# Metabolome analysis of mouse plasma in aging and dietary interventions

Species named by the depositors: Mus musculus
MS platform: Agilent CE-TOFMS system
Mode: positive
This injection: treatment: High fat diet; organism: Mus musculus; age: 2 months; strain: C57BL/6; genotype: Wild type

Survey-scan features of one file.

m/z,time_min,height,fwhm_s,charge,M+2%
84.960,37.88,2.6e3,21,-,-
87.077,37.90,2.4e3,8,-,-
97.211,37.90,2.4e3,3,-,-
66.399,37.91,6.1e3,8,-,-
66.889,37.92,3.5e3,4,-,-
64.016,37.92,2.7e3,31,-,-
66.950,37.93,3.3e3,6,-,-
66.479,37.94,5.3e3,7,-,-
182.033,37.94,2.7e3,10,-,-
65.982,37.96,9.0e3,7,-,-
122.059,37.96,2.2e3,39,-,-
97.171,37.98,7.6e3,120,-,-
66.691,37.98,4.4e3,6,-,-
66.789,37.98,3.8e3,7,-,-
83.149,37.98,2.8e3,7,-,-
64.020,37.98,2.3e3,7,-,-
297.239,37.99,2.6e3,9,-,-
66.024,38.00,8.8e3,4,-,-
66.230,38.00,8.0e3,7,-,-
107.072,38.00,4.0e3,11,-,-
182.038,38.01,2.4e3,11,-,-
64.951,38.03,2.3e3,6,-,-
67.460,38.07,2.4e3,6,-,-
137.038,38.07,2.3e3,17,-,-
68.022,38.08,4.0e3,20,-,-
165.014,38.08,2.4e3,9,-,-
251.073,38.08,2.3e3,4,-,-
385.291,38.09,2.5e3,57,-,-
125.039,38.11,2.6e3,30,-,-
107.069,38.12,4.0e3,7,-,-
66.672,38.13,4.6e3,8,-,-
129.033,38.14,8.2e3,7,-,-
425.219,38.16,6.8e3,23,-,-
182.033,38.17,2.6e3,11,-,-
68.071,38.17,2.5e3,7,-,-
67.209,38.18,3.0e3,5,-,-
116.986,38.19,5.0e3,21,-,-
251.074,38.19,2.3e3,23,-,-
449.289,38.20,3.2e3,22,-,-
135.024,38.20,3.1e3,7,-,-
165.008,38.20,2.8e3,6,-,-
66.587,38.22,4.8e3,5,-,-
161.054,38.23,3.2e3,5,-,-
83.150,38.23,2.7e3,11,-,-
107.073,38.24,3.7e3,4,-,-
125.034,38.27,2.7e3,15,-,-
137.032,38.28,2.5e3,28,-,-
101.009,38.28,2.4e3,7,-,-
129.029,38.29,8.9e3,6,-,-
165.063,38.29,7.7e3,207,-,-
101.013,38.29,2.7e3,6,-,-
165.015,38.29,2.6e3,5,-,-
164.985,38.29,2.4e3,5,-,-
153.035,38.30,6.7e3,29,-,-
66.465,38.30,5.6e3,5,-,-
66.860,38.31,3.5e3,8,-,-
297.245,38.31,2.7e3,19,-,-
161.059,38.32,3.3e3,15,-,-
75.049,38.32,3.3e3,5,-,-
67.399,38.36,2.4e3,3,-,-
66.639,38.39,4.4e3,5,-,-
67.517,38.39,2.3e3,5,-,-
66.254,38.40,7.9e3,11,-,-
66.286,38.40,7.1e3,5,-,-
64.020,38.40,2.9e3,13,-,-
93.024,38.42,6.9e3,86,-,-
66.469,38.42,5.4e3,5,-,-
66.230,38.43,8.0e3,10,-,-
116.997,38.44,4.5e3,14,-,-
107.069,38.44,4.0e3,16,-,-
385.298,38.44,2.3e3,7,-,-
67.271,38.46,2.8e3,5,-,-
197.229,38.46,2.3e3,32,-,-
297.239,38.47,2.9e3,23,-,-
65.986,38.48,8.9e3,5,-,-
425.213,38.48,6.9e3,22,-,-
153.035,38.48,6.0e3,3,-,-
101.009,38.48,2.3e3,16,-,-
66.559,38.49,4.9e3,9,-,-
66.908,38.49,3.3e3,6,-,-
66.015,38.50,8.4e3,6,-,-
64.980,38.50,2.8e3,7,-,-
153.031,38.51,6.5e3,5,-,-
385.291,38.51,2.6e3,11,-,-
129.029,38.52,8.7e3,16,-,-
68.997,38.52,5.9e3,48,-,-
66.710,38.53,4.1e3,5,-,-
66.794,38.56,3.8e3,6,-,-
66.254,38.57,7.8e3,10,-,-
66.258,38.58,7.6e3,8,-,-
66.879,38.58,3.5e3,9,-,-
64.020,38.60,2.7e3,9,-,-
297.245,38.64,2.7e3,59,-,-
67.479,38.64,2.3e3,7,-,-
66.230,38.67,8.1e3,13,-,-
69.000,38.67,4.7e3,7,-,-
67.026,38.67,3.3e3,6,-,-
67.398,38.68,2.5e3,7,-,-
67.314,38.69,2.5e3,5,-,-
67.347,38.69,2.5e3,5,-,-
197.224,38.69,2.3e3,5,-,-
457.280,38.70,2.5e3,10,-,-
107.069,38.71,3.4e3,3,-,-
64.933,38.71,2.4e3,7,-,-
457.335,38.73,3.0e3,9,-,-
125.039,38.73,3.0e3,48,-,-
116.986,38.74,3.8e3,4,-,-
457.344,38.74,3.1e3,15,-,-
457.291,38.74,2.5e3,9,-,-
67.294,38.76,2.7e3,5,-,-
425.220,38.77,6.6e3,28,1,-
153.031,38.77,6.5e3,9,-,-
66.455,38.77,5.6e3,6,-,-
182.033,38.80,3.1e3,43,-,-
267.228,38.80,2.4e3,29,-,-
64.017,38.83,2.9e3,31,-,-
97.172,38.86,7.4e3,27,-,-
153.035,38.86,6.8e3,64,-,-
83.149,38.86,2.9e3,36,-,-
162.996,38.87,4.6e3,59,-,-
66.940,38.87,3.5e3,6,-,-
84.961,38.87,3.3e3,143,-,-
135.028,38.88,4.3e3,71,-,-
69.000,38.89,4.9e3,5,-,-
107.072,38.89,3.5e3,10,-,-
67.021,38.89,3.1e3,3,-,-
165.015,38.90,2.4e3,31,-,-
195.026,38.90,2.3e3,55,-,-
67.262,38.91,2.8e3,9,-,-
297.239,38.93,2.8e3,8,-,-
457.345,38.94,2.9e3,12,1,-
129.029,38.98,8.6e3,11,-,-
66.898,38.98,3.5e3,9,-,-
425.212,38.99,6.5e3,8,-,-
66.775,38.99,3.9e3,5,-,-
107.072,39.02,3.6e3,10,-,-
182.038,39.02,2.8e3,13,-,-
101.009,39.02,2.4e3,5,-,-
162.996,39.03,3.8e3,31,-,-
67.025,39.03,3.1e3,7,-,-
267.228,39.03,2.3e3,4,-,-
493.315,39.04,2.3e3,27,1,-
84.077,39.04,2.3e3,37,-,-
66.785,39.09,3.6e3,5,-,-
67.011,39.09,3.2e3,3,-,-
68.021,39.10,4.0e3,8,-,-
93.019,39.11,7.0e3,11,-,-
182.032,39.11,2.9e3,9,-,-
64.942,39.11,2.4e3,5,-,-
66.277,39.12,7.2e3,5,-,-
165.014,39.13,2.3e3,10,-,-
66.983,39.14,3.0e3,6,-,-
66.024,39.16,9.1e3,5,-,-
66.757,39.16,4.0e3,4,-,-
457.353,39.17,3.1e3,5,-,-
67.475,39.17,2.3e3,7,-,-
129.029,39.18,8.0e3,5,-,-
66.700,39.18,4.2e3,6,-,-
107.069,39.21,3.9e3,30,-,-
182.038,39.23,2.7e3,5,-,-
68.071,39.24,2.5e3,7,-,-
425.220,39.27,6.5e3,13,-,-
129.029,39.28,9.0e3,8,-,-
51.106,39.28,2.4e3,85,-,-
67.238,39.29,2.8e3,7,-,-
67.021,39.31,3.1e3,8,-,-
66.757,39.34,4.0e3,7,-,-
457.353,39.34,3.0e3,19,-,-
67.332,39.34,2.4e3,3,-,-
64.984,39.36,2.7e3,5,-,-
457.345,39.36,2.5e3,7,-,-
165.008,39.36,2.4e3,18,-,-
66.230,39.38,8.3e3,5,-,-
165.015,39.38,2.7e3,32,-,-
67.408,39.38,2.4e3,6,-,-
66.629,39.39,4.4e3,5,-,-
66.955,39.39,3.1e3,8,-,-
64.020,39.39,2.6e3,13,-,-
68.076,39.40,2.7e3,12,-,-
67.162,39.42,3.4e3,6,-,-
197.224,39.44,2.5e3,13,-,-
164.985,39.44,2.2e3,32,-,-
267.234,39.46,2.2e3,10,-,-
93.019,39.47,5.8e3,8,-,-
67.332,39.49,2.6e3,5,-,-
51.105,39.49,2.4e3,39,-,-
66.230,39.51,8.1e3,13,-,-
66.644,39.51,4.3e3,5,-,-
67.206,39.51,3.1e3,3,-,-
66.286,39.52,7.1e3,3,-,-
101.009,39.52,2.5e3,51,-,-
64.975,39.53,2.7e3,9,-,-
69.000,39.54,5.1e3,13,-,-
97.172,39.56,5.4e3,43,-,-
135.023,39.56,3.6e3,6,-,-
67.380,39.56,2.4e3,7,-,-
425.212,39.57,6.4e3,17,-,-
66.568,39.59,5.1e3,8,-,-
107.073,39.60,3.8e3,23,-,-
116.996,39.61,4.8e3,5,-,-
162.995,39.61,3.7e3,4,-,-
122.059,39.61,2.2e3,99,-,-
67.030,39.64,3.3e3,4,-,-
130.051,39.64,2.9e3,14,-,-
116.986,39.66,4.3e3,10,-,-
67.002,39.67,3.2e3,5,-,-
251.073,39.67,2.7e3,82,-,-
311.254,39.68,5.2e3,67,-,-
129.029,39.69,8.5e3,13,-,-
66.719,39.70,4.1e3,5,-,-
64.942,39.70,2.3e3,6,-,-
67.522,39.70,2.2e3,5,-,-
129.033,39.71,8.4e3,12,-,-
183.211,39.71,2.7e3,60,-,-
297.245,39.72,2.7e3,27,-,-
267.228,39.72,2.4e3,5,-,-
153.031,39.73,7.0e3,22,-,-
97.202,39.73,3.3e3,7,-,-
67.026,39.76,3.1e3,5,-,-
425.219,39.77,6.6e3,25,-,-
68.023,39.77,4.2e3,23,-,-
66.983,39.77,3.2e3,6,-,-
67.299,39.77,2.8e3,5,-,-
116.996,39.78,4.7e3,5,-,-
64.980,39.78,2.7e3,10,-,-
64.877,39.80,2.2e3,5,-,-
93.024,39.82,5.9e3,10,-,-
107.073,39.83,3.2e3,6,-,-
66.964,39.84,3.2e3,8,-,-
197.229,39.84,2.5e3,56,-,-
67.021,39.86,3.1e3,7,-,-
83.149,39.86,2.7e3,37,-,-
87.080,39.86,2.7e3,36,-,-
129.029,39.87,8.5e3,10,-,-
116.986,39.87,4.8e3,4,-,-
107.069,39.89,4.0e3,33,-,-
67.389,39.89,2.5e3,5,-,-
267.228,39.89,2.2e3,10,-,-
66.662,39.90,4.3e3,5,-,-
162.995,39.92,4.8e3,27,-,-
125.039,39.94,2.6e3,49,-,-
64.794,39.94,2.3e3,7,-,-
129.033,39.97,8.6e3,15,-,-
66.352,39.98,6.2e3,5,-,-
251.067,39.98,2.7e3,18,-,-
68.071,39.98,2.5e3,4,-,-
84.077,39.98,2.2e3,63,-,-
66.785,39.99,3.9e3,5,-,-
64.978,39.99,2.5e3,5,-,-
425.213,40.00,5.9e3,11,-,-
93.020,40.02,6.6e3,62,-,-
67.512,40.02,2.3e3,6,-,-
66.451,40.04,5.5e3,4,-,-
68.022,40.04,4.1e3,10,-,-
251.018,40.04,3.4e3,19,-,-
66.418,40.06,5.6e3,7,-,-
66.253,40.07,7.7e3,12,-,-
331.024,40.07,4.4e3,10,-,-
313.016,40.08,3.9e3,19,-,-
66.230,40.09,7.9e3,10,-,-
116.986,40.09,5.0e3,11,-,-
117.010,40.09,2.8e3,6,-,-
233.006,40.10,5.9e3,17,-,-
101.009,40.10,2.4e3,5,-,-
66.578,40.13,4.6e3,5,-,-
64.975,40.13,2.7e3,5,-,-
162.991,40.14,4.2e3,10,-,-
65.991,40.16,9.0e3,8,-,-
153.035,40.16,6.2e3,21,-,-
97.170,40.17,5.0e3,7,-,-
67.167,40.17,3.4e3,5,-,-
66.328,40.18,6.7e3,7,-,-
67.026,40.19,3.2e3,12,-,-
64.933,40.19,2.4e3,5,-,-
107.073,40.21,3.6e3,3,-,-
457.353,40.21,3.1e3,37,-,-
97.203,40.22,2.3e3,5,-,-
425.220,40.23,6.5e3,13,-,-
182.033,40.23,2.8e3,32,-,-
67.427,40.23,2.2e3,5,-,-
68.020,40.24,4.1e3,13,-,-
97.173,40.24,3.4e3,7,-,-
93.024,40.30,5.7e3,7,-,-
87.079,40.31,2.7e3,23,-,-
385.291,40.31,2.5e3,25,-,-
267.228,40.32,2.3e3,31,-,-
97.216,40.33,2.2e3,4,-,-
129.029,40.34,9.0e3,53,-,-
66.272,40.37,7.1e3,4,-,-
67.365,40.37,2.6e3,7,-,-
135.023,40.38,3.6e3,5,-,-
162.991,40.39,4.6e3,18,-,-
66.573,40.41,4.5e3,7,-,-
66.230,40.42,7.8e3,7,-,-
66.940,40.42,3.4e3,5,-,-
67.394,40.42,2.4e3,5,-,-
153.031,40.43,6.6e3,10,-,-
66.324,40.43,6.6e3,7,-,-
68.017,40.43,4.5e3,13,-,-
197.229,40.43,2.5e3,23,-,-
67.026,40.46,3.3e3,4,-,-
67.204,40.46,3.2e3,7,-,-
297.239,40.46,2.9e3,25,-,-
385.298,40.47,2.6e3,9,-,-
165.008,40.47,2.2e3,3,-,-
182.033,40.48,3.2e3,35,-,-
51.106,40.48,2.4e3,45,-,-
66.371,40.49,6.3e3,10,-,-
66.024,40.51,8.8e3,11,-,-
457.353,40.51,3.1e3,75,-,-
153.031,40.52,7.0e3,11,-,-
66.390,40.53,6.3e3,5,-,-
129.033,40.54,8.2e3,15,-,-
66.437,40.54,5.7e3,6,-,-
97.172,40.57,3.7e3,30,-,-
66.851,40.57,3.5e3,7,-,-
165.009,40.57,2.4e3,4,-,-
162.996,40.58,4.2e3,9,-,-
64.980,40.58,2.8e3,3,-,-
66.427,40.61,6.0e3,5,-,-
67.456,40.63,2.3e3,7,-,-
66.277,40.64,7.2e3,7,-,-
116.996,40.66,4.7e3,3,-,-
311.260,40.66,4.1e3,5,-,-
385.291,40.66,2.6e3,27,-,-
66.526,40.67,5.0e3,5,-,-
267.228,40.68,2.3e3,23,-,-
64.020,40.71,2.9e3,13,-,-
66.029,40.72,9.2e3,7,-,-
197.224,40.72,2.4e3,9,-,-
116.986,40.73,4.3e3,6,-,-
66.804,40.73,3.6e3,6,-,-
297.239,40.73,2.6e3,5,-,-
67.257,40.77,2.8e3,5,-,-
297.245,40.81,2.6e3,17,-,-
67.418,40.81,2.6e3,5,-,-
193.036,40.82,3.7e3,19,-,-
263.004,40.84,2.9e3,17,-,-
183.211,40.84,2.6e3,36,-,-
93.023,40.86,6.5e3,9,-,-
425.213,40.86,6.1e3,11,-,-
64.016,40.86,2.9e3,15,-,-
215.019,40.87,6.4e3,19,-,-
175.024,40.87,4.3e3,18,-,-
66.870,40.87,3.3e3,6,-,-
67.025,40.87,3.2e3,5,-,-
153.035,40.88,6.8e3,13,-,-
162.995,40.89,4.8e3,19,-,-
66.390,40.93,5.9e3,7,-,-
161.054,40.94,3.1e3,5,-,-
67.365,40.96,2.6e3,7,-,-
64.020,40.97,2.9e3,7,-,-
107.069,40.98,3.8e3,17,-,-
84.960,40.98,2.7e3,7,-,-
67.162,41.00,3.5e3,7,-,-
137.032,41.01,2.2e3,27,-,-
425.213,41.02,6.2e3,4,-,-
66.795,41.02,3.9e3,5,-,-
165.015,41.02,2.3e3,11,-,-
68.017,41.03,4.2e3,11,-,-
83.149,41.04,2.7e3,23,-,-
87.081,41.04,2.4e3,26,-,-
64.933,41.04,2.4e3,6,-,-
129.033,41.06,7.7e3,17,-,-
73.063,41.06,6.1e3,86,-,-
66.596,41.06,4.6e3,6,-,-
297.239,41.06,2.7e3,9,-,-
197.224,41.06,2.4e3,21,-,-
66.254,41.07,7.5e3,9,-,-
385.291,41.07,2.5e3,26,-,-
162.991,41.08,3.7e3,5,-,-
64.019,41.08,2.9e3,5,-,-
67.167,41.09,3.4e3,3,-,-
97.172,41.11,4.4e3,67,-,-
97.203,41.11,2.7e3,5,-,-
182.038,41.13,2.4e3,9,-,-
65.996,41.16,8.8e3,4,-,-
67.219,41.16,2.9e3,5,-,-
97.212,41.16,2.4e3,9,-,-
66.455,41.17,5.9e3,5,-,-
68.023,41.17,3.9e3,7,-,-
107.073,41.17,3.5e3,19,-,-
67.257,41.17,2.7e3,5,-,-
66.296,41.18,7.0e3,7,-,-
267.228,41.19,2.4e3,12,-,-
66.563,41.21,4.8e3,8,-,-
66.606,41.22,4.4e3,5,-,-
66.945,41.22,3.3e3,9,-,-
68.018,41.23,4.1e3,9,-,-
425.220,41.24,6.5e3,21,-,-
164.985,41.26,2.2e3,6,-,-
107.069,41.28,3.9e3,23,-,-
297.239,41.28,2.8e3,19,-,-
116.996,41.29,5.2e3,4,-,-
129.029,41.31,8.7e3,30,-,-
67.266,41.32,2.7e3,8,-,-
66.620,41.34,4.6e3,5,-,-
87.081,41.34,2.3e3,11,-,-
66.521,41.36,4.8e3,6,-,-
137.032,41.36,2.3e3,9,-,-
